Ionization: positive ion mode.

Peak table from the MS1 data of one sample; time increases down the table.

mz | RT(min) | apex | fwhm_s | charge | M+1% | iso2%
534.789 | 6.31 | 7.6e3 | 3 | 1 | 30 | -
351.202 | 6.31 | 7.5e3 | 3 | 3 | 66 | -
502.013 | 6.31 | 7.1e3 | 2 | - | - | -
754.989 | 6.31 | 6.9e3 | 2 | 2 | 92 | -
482.737 | 6.31 | 6.2e3 | 3 | 2 | 47 | -
595.261 | 6.31 | 6.0e3 | 3 | 1 | 38 | -
566.300 | 6.31 | 5.9e3 | 2 | - | - | -
557.286 | 6.31 | 5.8e3 | 3 | - | - | -
570.264 | 6.31 | 4.4e3 | 2 | - | - | -
291.616 | 6.31 | 4.2e3 | 3 | - | - | -
543.274 | 6.31 | 4.0e3 | 2 | 2 | 61 | -
148.532 | 6.31 | 4.0e3 | 3 | - | - | -
270.144 | 6.31 | 3.5e3 | 3 | - | - | -
326.110 | 6.31 | 3.3e3 | 3 | - | - | -
290.175 | 6.31 | 3.3e3 | 3 | - | - | -
317.609 | 6.31 | 3.3e3 | 5 | - | - | -
140.543 | 6.31 | 3.2e3 | 3 | - | - | -
275.634 | 6.31 | 3.2e3 | 3 | - | - | -
648.268 | 6.31 | 3.0e3 | 3 | 1 | 49 | -
552.265 | 6.31 | 2.9e3 | 3 | - | - | -
351.868 | 6.31 | 2.8e3 | 2 | - | - | -
184.072 | 6.32 | 2.1e4 | 3 | - | - | -
564.314 | 6.32 | 2.0e4 | 3 | 1 | 32 | -
301.634 | 6.32 | 1.9e4 | 4 | 2 | 40 | -
177.956 | 6.32 | 1.1e4 | 4 | - | - | -
602.273 | 6.32 | 9.1e3 | 3 | - | - | -
565.782 | 6.32 | 8.6e3 | 3 | 1 | 22 | -
258.640 | 6.32 | 8.6e3 | 2 | - | - | -
805.465 | 6.32 | 8.4e3 | 2 | 2 | 73 | -
641.363 | 6.32 | 6.9e3 | 4 | 1 | 33 | -
297.145 | 6.32 | 6.7e3 | 2 | - | - | -
342.336 | 6.32 | 5.2e3 | 3 | - | - | -
788.983 | 6.32 | 4.9e3 | 2 | 2 | 94 | -
557.293 | 6.32 | 4.7e3 | 2 | - | - | -
664.245 | 6.32 | 4.5e3 | 4 | - | - | -
522.795 | 6.32 | 4.3e3 | 3 | 1 | 33 | -
296.621 | 6.32 | 4.2e3 | 3 | - | - | -
503.350 | 6.32 | 4.1e3 | 3 | - | - | -
159.946 | 6.32 | 3.6e3 | 3 | - | - | -
268.318 | 6.32 | 3.6e3 | 2 | - | - | -
304.610 | 6.32 | 3.4e3 | 3 | - | - | -
997.682 | 6.32 | 3.3e3 | 2 | 1 | 48 | -
296.056 | 6.32 | 3.2e3 | 3 | - | - | -
521.639 | 6.32 | 3.2e3 | 2 | 3 | 58 | -
136.931 | 6.32 | 3.1e3 | 5 | - | - | -
564.770 | 6.32 | 3.0e3 | 2 | - | - | -
298.145 | 6.32 | 3.0e3 | 4 | - | - | -
485.779 | 6.32 | 3.0e3 | 2 | - | - | -
311.621 | 6.32 | 2.9e3 | 4 | - | - | -
314.031 | 6.32 | 2.9e3 | 3 | - | - | -
277.154 | 6.32 | 1.8e4 | 5 | - | - | -
603.409 | 6.32 | 1.2e4 | 3 | - | - | -
318.616 | 6.32 | 1.1e4 | 3 | - | - | -
620.690 | 6.32 | 1.0e4 | 3 | - | - | -
619.263 | 6.32 | 5.6e3 | 3 | 1 | 35 | -
665.260 | 6.32 | 5.3e3 | 3 | - | - | -
319.607 | 6.32 | 3.2e3 | 4 | - | - | -
761.588 | 6.32 | 3.1e3 | 12 | - | - | -
475.214 | 6.33 | 9.0e3 | 3 | - | - | -
648.460 | 6.33 | 5.9e3 | 3 | 1 | 31 | -
240.099 | 6.33 | 4.9e3 | 3 | - | - | -
321.181 | 6.33 | 4.6e3 | 4 | - | - | -
327.121 | 6.33 | 3.7e3 | 4 | 2 | 57 | -
444.367 | 6.33 | 8.7e3 | 2 | 1 | 26 | -
611.248 | 6.33 | 3.3e3 | 7 | 1 | 38 | -
559.383 | 6.34 | 1.8e4 | 3 | - | - | -
576.655 | 6.34 | 1.8e4 | 2 | - | - | -
259.631 | 6.34 | 8.4e3 | 2 | - | - | -
299.170 | 6.34 | 6.5e3 | 4 | 2 | 27 | -
306.128 | 6.34 | 3.3e3 | 6 | - | - | -
604.436 | 6.34 | 9.4e3 | 3 | - | - | -
528.320 | 6.34 | 9.3e3 | 2 | 2 | 55 | -
570.353 | 6.35 | 9.2e3 | 3 | 1 | 30 | -
606.305 | 6.35 | 6.4e3 | 3 | - | - | -
555.295 | 6.35 | 4.9e3 | 3 | - | - | -
272.666 | 6.35 | 4.7e3 | 3 | 2 | 44 | -
322.629 | 6.35 | 3.8e3 | 3 | - | - | -
126.994 | 6.35 | 3.1e3 | 2 | - | - | -
515.357 | 6.35 | 2.2e4 | 3 | - | - | -
532.618 | 6.35 | 1.7e4 | 2 | - | - | -
560.411 | 6.35 | 1.4e4 | 3 | 1 | 28 | 7
553.312 | 6.35 | 1.0e4 | 3 | 1 | 27 | -
281.158 | 6.35 | 9.6e3 | 3 | - | - | -
435.305 | 6.35 | 6.7e3 | 5 | - | - | -
365.135 | 6.36 | 1.3e4 | 4 | 1 | 23 | -
359.205 | 6.36 | 2.9e3 | 3 | - | - | -
516.384 | 6.36 | 1.7e4 | 4 | 1 | 26 | -
402.354 | 6.36 | 1.4e4 | 4 | 1 | 19 | -
476.430 | 6.36 | 2.8e3 | 3 | - | - | -
488.583 | 6.37 | 8.0e3 | 3 | - | - | -
437.200 | 6.37 | 7.8e3 | 5 | - | - | -
255.140 | 6.37 | 4.5e3 | 4 | 2 | 35 | -
236.999 | 6.37 | 3.6e3 | 8 | - | - | -
493.540 | 6.37 | 3.0e3 | 2 | - | - | -
400.546 | 6.37 | 1.5e4 | 3 | - | - | -
509.284 | 6.37 | 8.5e3 | 3 | - | - | -
315.180 | 6.37 | 5.5e3 | 4 | - | - | -
449.504 | 6.37 | 4.7e3 | 2 | - | - | -
517.395 | 6.37 | 4.4e3 | 4 | - | - | -
435.810 | 6.37 | 3.1e3 | 4 | - | - | -
472.361 | 6.38 | 2.4e4 | 3 | 1 | 28 | -
405.467 | 6.38 | 7.9e3 | 2 | - | - | -
465.260 | 6.38 | 7.0e3 | 3 | 1 | 24 | -
356.279 | 6.38 | 6.3e3 | 4 | - | - | -
121.064 | 6.38 | 3.4e3 | 4 | - | - | -
317.210 | 6.38 | 2.2e4 | 4 | 1 | 19 | -
428.333 | 6.38 | 2.0e4 | 4 | 1 | 25 | -
271.154 | 6.38 | 1.0e4 | 4 | - | - | -
384.306 | 6.38 | 8.8e3 | 5 | - | - | -
377.208 | 6.38 | 4.3e3 | 3 | 1 | 26 | -
408.290 | 6.38 | 4.0e3 | 3 | 1 | 30 | -
272.936 | 6.39 | 5.8e3 | 4 | - | - | -
531.266 | 6.39 | 4.8e3 | 4 | 1 | 28 | -
510.356 | 6.39 | 3.6e3 | 3 | - | - | -
317.206 | 6.39 | 2.3e4 | 4 | 1 | 18 | -
337.273 | 6.39 | 6.9e3 | 5 | 1 | 27 | -
547.233 | 6.39 | 5.7e3 | 5 | 1 | 25 | -
229.139 | 6.39 | 4.0e3 | 25 | - | - | -
282.903 | 6.39 | 3.6e3 | 5 | - | - | -
255.942 | 6.40 | 9.7e3 | 4 | - | - | -
303.231 | 6.40 | 5.4e3 | 3 | 1 | 18 | -
463.265 | 6.40 | 4.3e3 | 3 | 1 | 31 | -
327.247 | 6.40 | 3.2e3 | 6 | - | - | -
231.907 | 6.40 | 4.4e3 | 4 | - | - | -
184.002 | 6.41 | 9.3e3 | 6 | - | - | -
337.105 | 6.41 | 3.9e3 | 7 | - | - | -
229.142 | 6.42 | 3.5e3 | 5 | - | - | -
165.046 | 6.42 | 3.7e3 | 9 | - | - | -
282.907 | 6.42 | 3.0e3 | 3 | - | - | -
285.331 | 6.43 | 7.3e3 | 3 | - | - | -
147.035 | 6.43 | 3.1e3 | 3 | - | - | -
648.215 | 6.44 | 3.2e3 | 3 | 1 | 41 | -
278.607 | 6.44 | 7.7e3 | 3 | - | - | -
301.608 | 6.44 | 7.5e3 | 3 | 2 | 33 | -
536.229 | 6.44 | 7.0e3 | 2 | 1 | 36 | 44
581.248 | 6.44 | 4.8e3 | 2 | 1 | 25 | -
586.242 | 6.44 | 4.4e3 | 3 | - | - | -
475.414 | 6.44 | 3.4e3 | 4 | - | - | -
564.261 | 6.44 | 3.2e3 | 3 | - | - | -
587.161 | 6.44 | 3.1e3 | 3 | - | - | -
603.230 | 6.44 | 2.9e3 | 3 | - | - | -
480.705 | 6.45 | 2.3e4 | 2 | - | - | -
498.232 | 6.45 | 1.3e4 | 3 | - | - | -
308.295 | 6.45 | 8.2e3 | 3 | 1 | 24 | -
480.817 | 6.45 | 6.1e3 | 2 | - | - | -
287.608 | 6.45 | 3.3e3 | 3 | - | - | -
808.583 | 6.45 | 2.9e3 | 6 | 1 | 54 | 62
459.245 | 6.45 | 1.3e4 | 3 | - | - | -
440.528 | 6.45 | 1.2e4 | 2 | - | - | -
479.784 | 6.45 | 7.1e3 | 2 | - | - | -
252.146 | 6.45 | 6.3e3 | 3 | 2 | 49 | -
419.251 | 6.45 | 6.1e3 | 4 | - | - | -
782.567 | 6.45 | 5.0e3 | 7 | - | - | -
448.339 | 6.45 | 5.0e3 | 5 | - | - | -
422.303 | 6.46 | 2.3e4 | 3 | 1 | 22 | -
435.218 | 6.46 | 2.2e4 | 3 | 1 | 17 | -
629.314 | 6.46 | 2.1e4 | 5 | 1 | 25 | -
397.272 | 6.46 | 7.6e3 | 3 | 1 | 24 | -
512.314 | 6.46 | 3.6e3 | 3 | 2 | 75 | -
258.607 | 6.46 | 3.1e3 | 3 | - | - | -
612.319 | 6.46 | 2.8e3 | 4 | - | - | -
314.641 | 6.46 | 5.6e3 | 5 | - | - | -
283.261 | 6.46 | 5.2e3 | 3 | - | - | -
470.285 | 6.46 | 5.1e3 | 2 | - | - | -
645.277 | 6.46 | 3.6e3 | 5 | 1 | 55 | -
757.919 | 6.46 | 3.1e3 | 2 | 2 | 81 | -
478.779 | 6.47 | 1.8e4 | 3 | - | - | -
955.544 | 6.47 | 1.6e4 | 2 | 1 | 39 | 29
497.249 | 6.47 | 1.2e4 | 3 | 2 | 41 | -
623.298 | 6.47 | 8.7e3 | 5 | - | - | -
282.652 | 6.47 | 6.0e3 | 3 | - | - | -
644.264 | 6.47 | 5.0e3 | 4 | - | - | -
323.130 | 6.47 | 4.1e3 | 6 | - | - | -
290.639 | 6.47 | 3.3e3 | 3 | - | - | -
331.125 | 6.47 | 3.2e3 | 3 | - | - | -
552.320 | 6.47 | 2.9e3 | 3 | - | - | -
939.566 | 6.47 | 2.8e3 | 3 | 1 | 57 | -
284.296 | 6.47 | 2.3e4 | 3 | - | - | -
272.666 | 6.47 | 2.2e4 | 3 | 1 | 22 | -
541.329 | 6.47 | 2.1e4 | 3 | 2 | 58 | -
322.630 | 6.47 | 1.3e4 | 5 | 2 | 32 | -
289.658 | 6.47 | 1.1e4 | 4 | 2 | 34 | -
524.007 | 6.47 | 1.1e4 | 2 | - | - | -
736.918 | 6.47 | 8.0e3 | 2 | 2 | 69 | -
500.812 | 6.47 | 8.0e3 | 3 | - | - | -
184.072 | 6.47 | 7.9e3 | 2 | - | - | -
177.957 | 6.47 | 7.9e3 | 6 | - | - | -
491.809 | 6.47 | 7.3e3 | 2 | 2 | 70 | -
496.225 | 6.47 | 5.5e3 | 3 | - | - | -
509.292 | 6.47 | 3.8e3 | 4 | - | - | -
159.946 | 6.47 | 3.3e3 | 4 | - | - | -
248.645 | 6.47 | 3.3e3 | 4 | - | - | -
331.622 | 6.47 | 2.9e3 | 3 | - | - | -
420.287 | 6.48 | 2.2e4 | 3 | 1 | 21 | -
474.231 | 6.48 | 2.2e4 | 4 | - | - | -
997.587 | 6.48 | 1.5e4 | 2 | 1 | 52 | 19
257.601 | 6.48 | 1.5e4 | 3 | 2 | 24 | -
491.311 | 6.48 | 1.3e4 | 3 | 2 | 70 | -
364.260 | 6.48 | 1.2e4 | 3 | 1 | 24 | -
230.638 | 6.48 | 1.1e4 | 4 | - | - | -
251.152 | 6.48 | 9.8e3 | 4 | - | - | -
717.943 | 6.48 | 9.7e3 | 2 | 2 | 68 | -
451.213 | 6.48 | 9.2e3 | 4 | 1 | 19 | -
518.775 | 6.48 | 7.6e3 | 3 | - | - | -
528.363 | 6.48 | 7.4e3 | 4 | 1 | 29 | -
508.284 | 6.48 | 6.8e3 | 3 | 2 | 51 | -
897.556 | 6.48 | 5.5e3 | 2 | - | - | -
590.327 | 6.48 | 5.3e3 | 4 | 1 | 52 | 33
477.773 | 6.48 | 5.1e3 | 2 | - | - | -
728.931 | 6.48 | 4.2e3 | 2 | 2 | 89 | -
770.959 | 6.48 | 3.0e3 | 3 | 2 | 92 | -
715.897 | 6.48 | 3.0e3 | 3 | - | - | -
288.638 | 6.48 | 2.8e3 | 2 | - | - | -
417.236 | 6.48 | 2.2e4 | 3 | 1 | 21 | -
482.586 | 6.48 | 1.9e4 | 2 | - | - | -
479.301 | 6.48 | 1.8e4 | 2 | 2 | 48 | -
506.273 | 6.48 | 1.4e4 | 4 | - | - | -
539.240 | 6.48 | 1.2e4 | 4 | 1 | 24 | -
476.749 | 6.48 | 1.2e4 | 3 | - | - | -
251.149 | 6.48 | 1.0e4 | 3 | - | - | -
521.328 | 6.48 | 9.1e3 | 2 | 2 | 43 | -
875.584 | 6.48 | 7.7e3 | 2 | 1 | 52 | 29
998.585 | 6.48 | 7.6e3 | 3 | 1 | 37 | -
510.286 | 6.48 | 7.4e3 | 2 | 2 | 53 | -
449.784 | 6.48 | 6.7e3 | 3 | - | - | -
694.887 | 6.48 | 6.2e3 | 2 | 2 | 72 | -
460.500 | 6.48 | 6.0e3 | 2 | - | - | -
870.491 | 6.48 | 6.0e3 | 3 | 1 | 43 | 30
395.257 | 6.48 | 5.8e3 | 3 | - | - | -
468.758 | 6.48 | 4.6e3 | 4 | 2 | 71 | -
935.509 | 6.48 | 3.5e3 | 3 | - | - | -
268.123 | 6.48 | 3.3e3 | 2 | - | - | -
487.228 | 6.48 | 3.2e3 | 4 | - | - | -
494.219 | 6.49 | 1.1e4 | 3 | 1 | 44 | -
247.630 | 6.49 | 1.1e4 | 3 | 2 | 24 | -
566.312 | 6.49 | 7.0e3 | 3 | 1 | 30 | -
507.283 | 6.49 | 5.8e3 | 4 | - | - | -
415.190 | 6.49 | 4.3e3 | 3 | - | - | -
345.168 | 6.49 | 4.2e3 | 4 | 2 | 39 | -
266.601 | 6.49 | 3.9e3 | 3 | - | - | -
270.124 | 6.49 | 2.9e3 | 3 | - | - | -
445.269 | 6.49 | 5.4e3 | 2 | 1 | 26 | -
302.632 | 6.49 | 3.2e3 | 4 | - | - | -
266.604 | 6.49 | 3.2e3 | 3 | - | - | -
530.323 | 6.50 | 3.9e3 | 3 | - | - | -
562.242 | 6.50 | 4.5e3 | 7 | - | - | -
564.300 | 6.50 | 3.8e3 | 2 | - | - | -
298.043 | 6.51 | 2.4e4 | 1 | - | - | -
321.211 | 6.51 | 1.5e4 | 1 | - | - | -
198.940 | 6.51 | 1.3e4 | 1 | - | - | -
101.950 | 6.51 | 9.7e3 | 1 | - | - | -
280.097 | 6.51 | 7.2e3 | 1 | - | - | -
151.035 | 6.51 | 6.1e3 | 11 | - | - | -
572.370 | 6.52 | 1.9e4 | 3 | 1 | 28 | -
468.308 | 6.52 | 1.4e4 | 4 | 1 | 22 | -
548.373 | 6.52 | 7.5e3 | 3 | 1 | 29 | -
594.353 | 6.52 | 6.4e3 | 2 | - | - | -
327.288 | 6.52 | 5.3e3 | 4 | 1 | 27 | -
305.662 | 6.52 | 4.7e3 | 3 | 2 | 41 | -
494.316 | 6.53 | 6.4e3 | 9 | - | - | -
445.335 | 6.53 | 4.6e3 | 22 | - | - | -
421.231 | 6.53 | 4.2e3 | 8 | - | - | -
603.536 | 6.53 | 3.8e3 | 15 | - | - | -
414.357 | 6.53 | 1.0e4 | 5 | 1 | 25 | -
300.991 | 6.53 | 9.8e3 | 4 | 1 | 17 | 13
363.320 | 6.53 | 7.0e3 | 3 | 1 | 26 | -
274.656 | 6.54 | 1.6e4 | 4 | 2 | 28 | -
406.274 | 6.55 | 1.4e4 | 4 | 1 | 18 | -
752.516 | 6.55 | 3.1e3 | 7 | - | - | -
399.176 | 6.55 | 1.1e4 | 3 | - | - | -
383.406 | 6.55 | 9.9e3 | 2 | - | - | -
398.365 | 6.56 | 5.7e3 | 2 | 1 | 26 | -
371.098 | 6.56 | 4.5e3 | 3 | 1 | 35 | -
355.069 | 6.56 | 3.9e3 | 3 | - | - | -
637.264 | 6.56 | 3.8e3 | 6 | 1 | 34 | -
236.999 | 6.56 | 3.5e3 | 17 | - | - | -
621.295 | 6.56 | 2.9e3 | 7 | 1 | 38 | -
301.141 | 6.56 | 7.0e3 | 4 | - | - | -
239.966 | 6.56 | 5.9e3 | 21 | - | - | -
371.102 | 6.56 | 4.5e3 | 3 | 1 | 35 | -
790.555 | 6.56 | 3.5e3 | 26 | 1 | 43 | -
282.903 | 6.56 | 3.1e3 | 15 | - | - | -
317.208 | 6.57 | 3.7e3 | 8 | - | - | -
255.945 | 6.57 | 8.0e3 | 31 | - | - | -
184.002 | 6.58 | 8.1e3 | 23 | - | - | -
82.015 | 6.58 | 4.5e3 | 24 | - | - | -
272.933 | 6.58 | 5.0e3 | 5 | - | - | -
232.927 | 6.58 | 4.4e3 | 8 | - | - | -
229.143 | 6.58 | 4.0e3 | 7 | - | - | -
256.954 | 6.58 | 2.8e3 | 11 | - | - | -
125.087 | 6.59 | 5.0e3 | 4 | - | - | -
326.378 | 6.59 | 8.9e3 | 3 | 1 | 25 | -
428.330 | 6.59 | 4.1e3 | 2 | - | - | -
231.907 | 6.60 | 3.5e3 | 3 | - | - | -
253.147 | 6.60 | 3.4e3 | 3 | - | - | -
461.232 | 6.61 | 9.7e3 | 3 | - | - | -
504.278 | 6.61 | 5.9e3 | 3 | - | - | -
448.320 | 6.61 | 4.2e3 | 3 | - | - | -
244.651 | 6.61 | 3.0e3 | 3 | - | - | -
522.239 | 6.61 | 3.0e3 | 4 | - | - | -
229.139 | 6.61 | 4.5e3 | 8 | - | - | -
824.533 | 6.61 | 3.5e3 | 3 | 1 | 45 | -
570.247 | 6.62 | 4.1e3 | 4 | - | - | -
528.307 | 6.62 | 3.0e3 | 3 | - | - | -
243.644 | 6.62 | 7.9e3 | 4 | - | - | -
501.231 | 6.62 | 2.9e3 | 3 | - | - | -
440.407 | 6.63 | 1.0e4 | 3 | 1 | 28 | -
292.300 | 6.63 | 8.7e3 | 4 | 1 | 23 | -
482.232 | 6.63 | 8.7e3 | 3 | - | - | -
464.703 | 6.63 | 8.0e3 | 3 | - | - | -
270.609 | 6.63 | 6.6e3 | 4 | - | - | -
483.287 | 6.63 | 6.0e3 | 3 | 2 | 55 | -
565.254 | 6.63 | 5.1e3 | 5 | 1 | 29 | -
520.232 | 6.63 | 4.5e3 | 4 | 1 | 40 | -
265.676 | 6.63 | 3.2e3 | 3 | - | - | -
483.787 | 6.63 | 3.1e3 | 2 | 2 | 89 | -
530.357 | 6.63 | 1.6e4 | 3 | 1 | 24 | -
340.356 | 6.63 | 1.1e4 | 3 | 1 | 23 | -
380.349 | 6.63 | 9.2e3 | 3 | 1 | 24 | -
443.248 | 6.63 | 6.4e3 | 4 | - | - | -
441.205 | 6.63 | 4.9e3 | 3 | - | - | -
272.656 | 6.63 | 4.8e3 | 4 | - | - | -
315.640 | 6.63 | 3.1e3 | 2 | - | - | -
244.149 | 6.63 | 3.1e3 | 2 | - | - | -
361.374 | 6.63 | 2.9e3 | 4 | - | - | -
592.324 | 6.64 | 4.9e3 | 3 | - | - | -
570.353 | 6.64 | 1.5e4 | 3 | 1 | 30 | -
780.508 | 6.64 | 6.7e3 | 3 | 1 | 42 | -
285.674 | 6.64 | 3.0e3 | 2 | - | - | -
402.391 | 6.65 | 5.8e3 | 3 | 1 | 27 | -
632.323 | 6.65 | 4.3e3 | 3 | 1 | 32 | -
542.426 | 6.65 | 3.1e3 | 3 | - | - | -
253.633 | 6.65 | 1.6e4 | 3 | 2 | 25 | -
463.214 | 6.65 | 7.0e3 | 3 | - | - | -
428.334 | 6.65 | 4.0e3 | 13 | - | - | -
450.296 | 6.66 | 1.6e4 | 3 | 1 | 20 | -
490.290 | 6.66 | 1.6e4 | 3 | 1 | 20 | -
234.040 | 6.66 | 4.0e3 | 53 | - | - | -
237.002 | 6.66 | 3.3e3 | 2 | - | - | -
494.319 | 6.66 | 4.7e3 | 5 | - | - | -
272.933 | 6.66 | 4.3e3 | 3 | - | - | -
498.401 | 6.66 | 3.6e3 | 3 | 1 | 33 | 41
314.341 | 6.67 | 1.7e4 | 3 | - | - | -
736.482 | 6.67 | 8.8e3 | 3 | 1 | 38 | -
315.341 | 6.67 | 3.7e3 | 3 | - | - | -
375.250 | 6.67 | 3.3e3 | 3 | - | - | -
737.483 | 6.67 | 3.2e3 | 3 | - | - | -
473.258 | 6.67 | 3.1e3 | 3 | - | - | -
594.307 | 6.68 | 1.6e4 | 3 | 1 | 30 | 9
272.936 | 6.68 | 4.6e3 | 14 | - | - | -
492.343 | 6.68 | 4.2e3 | 3 | - | - | -
766.527 | 6.68 | 3.5e3 | 4 | 1 | 39 | -
473.265 | 6.68 | 2.8e3 | 3 | - | - | -
283.661 | 6.68 | 9.6e3 | 3 | - | - | -
316.631 | 6.68 | 8.1e3 | 3 | - | - | -
611.298 | 6.68 | 4.6e3 | 3 | 1 | 42 | -
308.643 | 6.68 | 2.9e3 | 3 | 2 | 42 | -
415.302 | 6.69 | 5.4e3 | 3 | - | - | -
506.317 | 6.69 | 5.2e3 | 1 | - | - | -
627.534 | 6.69 | 4.9e3 | 153 | - | - | -
692.455 | 6.70 | 8.3e3 | 3 | 1 | 35 | -
252.643 | 6.70 | 4.7e3 | 3 | 2 | 33 | -
360.367 | 6.70 | 3.9e3 | 2 | - | - | -
393.320 | 6.70 | 2.9e3 | 3 | - | - | -
350.326 | 6.70 | 2.3e4 | 3 | 1 | 22 | -
389.220 | 6.70 | 5.4e3 | 3 | - | - | -
722.504 | 6.70 | 4.7e3 | 4 | 1 | 45 | -
366.320 | 6.70 | 3.3e3 | 3 | - | - | -
172.113 | 6.70 | 3.3e3 | 3 | - | - | -
454.325 | 6.71 | 1.2e4 | 4 | 1 | 20 | -
151.096 | 6.71 | 9.4e3 | 3 | - | - | -
343.223 | 6.71 | 7.9e3 | 3 | 1 | 24 | -
394.351 | 6.71 | 7.4e3 | 3 | 1 | 24 | -
125.086 | 6.71 | 5.6e3 | 3 | - | - | -
437.188 | 6.71 | 3.0e3 | 2 | - | - | -
345.197 | 6.71 | 2.8e3 | 2 | - | - | -
252.136 | 6.72 | 6.8e3 | 5 | - | - | -
478.388 | 6.72 | 5.2e3 | 3 | 1 | 28 | -
503.266 | 6.72 | 3.6e3 | 5 | - | - | -
270.609 | 6.72 | 3.1e3 | 5 | - | - | -
464.536 | 6.72 | 1.9e4 | 3 | - | - | -
474.295 | 6.72 | 1.4e4 | 4 | 1 | 23 | -
542.443 | 6.72 | 1.4e4 | 3 | 1 | 32 | -
228.229 | 6.72 | 1.1e4 | 3 | - | - | -
565.256 | 6.72 | 3.3e3 | 4 | - | - | -
280.300 | 6.72 | 3.0e3 | 3 | - | - | -
245.635 | 6.73 | 1.5e4 | 4 | 2 | 30 | -
542.438 | 6.73 | 1.4e4 | 3 | 1 | 31 | -
490.263 | 6.73 | 8.0e3 | 4 | - | - | -
678.477 | 6.73 | 6.8e3 | 4 | 1 | 41 | -
447.217 | 6.73 | 6.4e3 | 4 | 1 | 21 | -
496.375 | 6.73 | 4.6e3 | 4 | 1 | 25 | -
273.667 | 6.73 | 4.6e3 | 5 | 2 | 38 | -
471.333 | 6.73 | 4.0e3 | 8 | - | - | -
452.530 | 6.73 | 3.8e3 | 3 | - | - | -
703.577 | 6.73 | 3.4e3 | 4 | - | - | -
648.431 | 6.74 | 7.7e3 | 3 | 1 | 34 | -
243.647 | 6.74 | 3.6e3 | 3 | - | - | -
506.359 | 6.75 | 6.8e3 | 4 | - | - | -
634.451 | 6.75 | 9.5e3 | 4 | 1 | 34 | -
